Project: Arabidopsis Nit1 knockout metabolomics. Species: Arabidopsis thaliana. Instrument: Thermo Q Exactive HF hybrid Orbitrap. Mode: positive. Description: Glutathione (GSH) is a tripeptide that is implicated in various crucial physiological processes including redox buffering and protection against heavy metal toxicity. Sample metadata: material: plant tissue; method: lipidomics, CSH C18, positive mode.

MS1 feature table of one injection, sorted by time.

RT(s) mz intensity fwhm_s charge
272 131.163 1.2e6 5 -
272 774.564 8.9e5 2 1
272 216.095 8.2e5 12 -
272 806.534 6.5e5 4 1
272 938.593 4.9e5 2 -
273 718.539 1.9e6 3 1
273 417.337 1.9e6 3 1
273 403.771 7.9e5 4 -
273 219.048 6.9e5 15 -
273 563.468 2.0e6 3 1
273 159.031 7.5e5 14 -
274 337.274 3.0e6 3 1
274 192.388 7.8e5 3 -
274 385.347 5.9e5 2 -
274 571.472 3.3e6 4 1
274 309.243 3.1e6 2 -
274 192.137 2.0e6 3 -
274 192.142 1.2e6 3 -
274 756.173 2.8e6 3 2
275 189.637 2.8e6 3 -
275 311.259 1.7e6 2 -
275 750.865 1.5e6 3 -
275 756.928 2.2e6 4 -
276 233.154 2.6e6 3 -
276 233.161 1.7e6 4 -
276 125.000 9.6e5 5 -
276 770.926 9.2e5 3 -
276 573.488 5.1e6 3 1
276 233.405 1.4e6 3 -
277 782.173 1.9e6 5 -
277 233.411 7.2e5 3 -
277 786.530 4.7e6 4 -
277 782.190 1.4e6 2 -
278 215.088 9.6e5 3 -
278 804.553 5.0e6 2 1
278 937.586 3.7e6 2 -
278 589.519 1.6e6 2 -
278 787.582 1.4e6 2 -
279 826.595 4.0e6 2 -
279 570.510 3.5e6 2 1
